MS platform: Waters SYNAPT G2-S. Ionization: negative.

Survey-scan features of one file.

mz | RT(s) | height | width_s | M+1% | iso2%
255.068 | 749 | 1.1e2 | 26 | - | -
857.364 | 752 | 2.9e2 | 17 | - | -
222.926 | 752 | 2.2e2 | 69 | - | -
251.006 | 752 | 2.0e2 | 58 | - | -
196.950 | 752 | 1.4e2 | 29 | - | -
86.955 | 757 | 2.5e2 | 70 | - | -
505.171 | 757 | 1.7e2 | 41 | - | -
431.039 | 757 | 1.7e2 | 35 | - | -
354.023 | 757 | 1.6e2 | 37 | - | -
379.043 | 757 | 1.5e2 | 23 | - | -
397.013 | 757 | 1.4e2 | 23 | - | -
599.160 | 757 | 1.3e2 | 29 | - | -
817.347 | 760 | 3.0e2 | 20 | - | -
293.104 | 760 | 2.4e2 | 58 | - | -
351.057 | 760 | 2.3e2 | 49 | - | -
565.115 | 760 | 2.3e2 | 75 | - | -
93.001 | 760 | 1.9e2 | 23 | - | -
290.972 | 760 | 1.8e2 | 35 | - | -
136.934 | 760 | 1.7e2 | 52 | - | -
327.136 | 760 | 1.6e2 | 49 | - | -
533.191 | 760 | 1.3e2 | 26 | - | -
454.979 | 760 | 1.2e2 | 23 | - | -
626.318 | 763 | 2.2e2 | 61 | - | -
341.019 | 763 | 2.0e2 | 18 | - | -
725.244 | 763 | 1.3e2 | 24 | - | -
285.030 | 763 | 1.2e2 | 29 | - | -
128.971 | 763 | 1.2e2 | 26 | - | -
602.310 | 766 | 2.7e2 | 12 | - | -
260.942 | 766 | 1.7e2 | 29 | - | -
429.129 | 766 | 1.7e2 | 49 | - | -
164.835 | 766 | 1.6e2 | 32 | - | -
153.958 | 769 | 1.8e2 | 37 | - | -
161.835 | 769 | 1.5e2 | 18 | - | -
357.039 | 772 | 1.6e2 | 35 | - | -
292.881 | 772 | 1.6e2 | 20 | - | -
209.965 | 772 | 1.6e2 | 35 | - | -
659.163 | 772 | 1.4e2 | 61 | - | -
598.294 | 772 | 1.3e2 | 18 | - | -
217.031 | 772 | 1.3e2 | 15 | - | -
296.912 | 775 | 2.5e2 | 93 | - | -
316.834 | 775 | 2.1e2 | 32 | - | -
963.302 | 775 | 2.0e2 | 151 | - | -
710.305 | 775 | 1.5e2 | 29 | - | -
655.184 | 778 | 2.1e2 | 72 | - | -
716.223 | 778 | 1.9e2 | 20 | - | -
235.841 | 778 | 1.8e2 | 26 | - | -
143.936 | 778 | 1.6e2 | 49 | - | -
267.063 | 781 | 2.5e2 | 52 | - | -
153.917 | 781 | 2.2e2 | 130 | - | -
102.920 | 781 | 1.7e2 | 23 | - | -
171.921 | 781 | 1.6e2 | 35 | - | -
130.936 | 781 | 1.5e2 | 17 | - | -
770.291 | 781 | 1.4e2 | 37 | - | -
554.061 | 786 | 1.9e2 | 26 | - | -
510.128 | 786 | 1.9e2 | 35 | - | -
323.104 | 786 | 1.7e2 | 44 | - | -
209.021 | 786 | 1.7e2 | 29 | - | -
238.943 | 786 | 1.4e2 | 23 | - | -
357.031 | 786 | 1.4e2 | 14 | - | -
144.929 | 786 | 1.3e2 | 43 | - | -
843.352 | 789 | 3.0e2 | 14 | - | -
400.975 | 789 | 1.4e2 | 14 | - | -
304.803 | 792 | 2.9e2 | 90 | - | -
130.945 | 792 | 1.8e2 | 38 | - | -
180.986 | 792 | 1.5e2 | 23 | - | -
237.985 | 795 | 1.7e2 | 35 | - | -
311.110 | 795 | 1.7e2 | 17 | - | -
485.041 | 795 | 1.4e2 | 26 | - | -
410.013 | 798 | 2.0e2 | 58 | - | -
267.027 | 798 | 1.8e2 | 41 | - | -
144.870 | 801 | 2.4e2 | 139 | - | -
269.078 | 801 | 1.8e2 | 21 | - | -
363.089 | 804 | 3.4e2 | 293 | - | -
397.014 | 804 | 3.0e2 | 20 | - | -
489.100 | 804 | 2.7e2 | 24 | - | -
339.130 | 804 | 2.7e2 | 44 | - | -
337.045 | 804 | 1.9e2 | 32 | - | -
378.019 | 804 | 1.8e2 | 38 | - | -
327.008 | 807 | 3.2e2 | 20 | - | -
349.114 | 807 | 2.7e2 | 50 | - | -
485.102 | 807 | 2.4e2 | 78 | - | -
312.990 | 807 | 2.2e2 | 35 | - | -
212.834 | 807 | 1.9e2 | 44 | - | -
327.044 | 807 | 1.7e2 | 24 | - | -
182.944 | 810 | 3.6e2 | 273 | - | -
612.090 | 810 | 3.2e2 | 37 | - | -
100.890 | 810 | 2.7e2 | 90 | - | -
337.060 | 810 | 2.6e2 | 78 | - | -
460.992 | 810 | 2.5e2 | 104 | - | -
243.108 | 810 | 2.5e2 | 41 | - | -
251.039 | 810 | 2.3e2 | 90 | - | -
195.990 | 810 | 2.0e2 | 73 | - | -
325.120 | 810 | 1.9e2 | 17 | - | -
473.134 | 815 | 4.1e2 | 87 | - | -
327.136 | 815 | 3.7e2 | 113 | - | -
441.092 | 815 | 3.6e2 | 338 | - | -
298.048 | 815 | 3.3e2 | 131 | - | -
425.103 | 815 | 3.2e2 | 44 | - | -
355.156 | 815 | 3.2e2 | 23 | - | -
712.350 | 815 | 3.2e2 | 93 | - | -
348.827 | 815 | 2.9e2 | 273 | - | -
342.076 | 815 | 2.9e2 | 96 | - | -
293.105 | 815 | 2.8e2 | 125 | - | -
449.131 | 815 | 2.7e2 | 38 | - | -
367.081 | 815 | 2.6e2 | 58 | - | -
225.068 | 815 | 2.5e2 | 75 | - | -
209.079 | 815 | 2.3e2 | 23 | - | -
398.086 | 815 | 2.0e2 | 84 | - | -
185.015 | 815 | 2.0e2 | 107 | - | -
257.118 | 818 | 3.8e2 | 55 | - | -
382.039 | 818 | 3.7e2 | 180 | - | -
263.036 | 818 | 3.6e2 | 81 | - | -
509.273 | 818 | 3.6e2 | 93 | - | -
721.300 | 818 | 3.5e2 | 52 | - | -
481.157 | 818 | 3.4e2 | 32 | - | -
313.088 | 818 | 3.3e2 | 174 | - | -
697.300 | 818 | 3.3e2 | 78 | - | -
441.043 | 818 | 3.2e2 | 116 | - | -
603.245 | 818 | 3.2e2 | 49 | - | -
443.141 | 818 | 3.2e2 | 61 | - | -
365.103 | 818 | 3.1e2 | 44 | - | -
335.067 | 818 | 3.0e2 | 139 | - | -
381.055 | 818 | 3.0e2 | 58 | - | -
248.942 | 818 | 2.8e2 | 177 | - | -
653.345 | 818 | 2.8e2 | 29 | - | -
161.961 | 818 | 2.8e2 | 35 | - | -
726.124 | 818 | 2.7e2 | 35 | - | -
697.236 | 818 | 2.7e2 | 26 | - | -
817.213 | 818 | 2.5e2 | 99 | - | -
469.113 | 818 | 2.4e2 | 55 | - | -
481.123 | 818 | 2.2e2 | 64 | - | -
669.216 | 821 | 4.1e2 | 64 | - | -
383.177 | 821 | 3.8e2 | 46 | - | -
365.067 | 821 | 3.6e2 | 84 | - | -
365.020 | 821 | 3.5e2 | 78 | - | -
287.118 | 821 | 3.5e2 | 55 | - | -
285.140 | 821 | 3.5e2 | 32 | - | -
240.959 | 821 | 3.2e2 | 308 | - | -
193.018 | 821 | 3.2e2 | 90 | - | -
475.002 | 821 | 3.2e2 | 93 | - | -
293.034 | 821 | 3.1e2 | 105 | - | -
631.266 | 821 | 3.1e2 | 61 | - | -
229.006 | 821 | 3.1e2 | 38 | - | -
623.347 | 821 | 3.0e2 | 18 | - | -
237.007 | 821 | 3.0e2 | 29 | - | -
309.094 | 821 | 2.8e2 | 41 | - | -
333.085 | 821 | 2.7e2 | 35 | - | -
269.041 | 821 | 2.5e2 | 66 | - | -
400.979 | 821 | 2.5e2 | 35 | - | -
251.074 | 821 | 2.5e2 | 41 | - | -
267.136 | 821 | 2.4e2 | 49 | - | -
499.125 | 821 | 2.1e2 | 26 | - | -
724.245 | 824 | 3.7e2 | 29 | 73 | -
333.015 | 824 | 3.7e2 | 52 | - | -
323.071 | 824 | 3.6e2 | 99 | - | -
569.131 | 824 | 3.0e2 | 40 | - | -
201.040 | 824 | 3.0e2 | 81 | - | -
229.062 | 824 | 2.9e2 | 15 | - | -
299.079 | 824 | 2.8e2 | 47 | - | -
351.056 | 824 | 2.8e2 | 15 | - | -
588.262 | 824 | 2.8e2 | 46 | - | -
341.145 | 824 | 2.8e2 | 44 | - | -
547.205 | 824 | 2.5e2 | 23 | - | -
726.217 | 824 | 2.4e2 | 35 | - | -
145.878 | 824 | 2.4e2 | 229 | - | -
498.125 | 824 | 2.2e2 | 23 | - | -
563.301 | 824 | 2.2e2 | 26 | - | -
517.004 | 824 | 2.0e2 | 41 | - | -
489.147 | 827 | 3.8e2 | 72 | - | -
612.171 | 827 | 3.7e2 | 49 | - | -
290.973 | 827 | 3.5e2 | 183 | - | -
428.997 | 827 | 3.3e2 | 113 | - | -
353.036 | 827 | 2.8e2 | 32 | - | -
164.961 | 827 | 2.7e2 | 87 | - | -
717.273 | 827 | 2.7e2 | 12 | - | -
625.242 | 827 | 2.5e2 | 20 | - | -
301.056 | 827 | 2.4e2 | 29 | - | -
471.162 | 830 | 3.9e2 | 108 | - | -
395.101 | 830 | 3.8e2 | 102 | - | -
544.117 | 830 | 3.6e2 | 93 | - | -
295.069 | 830 | 3.6e2 | 90 | - | -
492.181 | 830 | 3.6e2 | 55 | - | -
795.306 | 830 | 3.3e2 | 21 | - | -
126.859 | 830 | 3.3e2 | 121 | - | -
429.129 | 830 | 2.9e2 | 38 | - | -
185.970 | 830 | 2.8e2 | 363 | - | -
655.185 | 830 | 2.5e2 | 26 | - | -
408.043 | 830 | 2.5e2 | 29 | - | -
1176.359 | 830 | 2.0e2 | 23 | - | -
942.300 | 833 | 4.1e2 | 181 | - | -
527.121 | 833 | 4.1e2 | 55 | - | -
641.142 | 833 | 3.5e2 | 52 | - | -
237.025 | 833 | 3.3e2 | 72 | - | -
753.273 | 833 | 2.8e2 | 26 | - | -
274.990 | 833 | 2.7e2 | 81 | - | -
238.979 | 833 | 2.5e2 | 90 | - | -
777.258 | 833 | 2.4e2 | 32 | - | -
768.317 | 836 | 4.1e2 | 17 | - | -
585.152 | 836 | 3.8e2 | 67 | - | -
298.048 | 836 | 3.3e2 | 131 | - | -
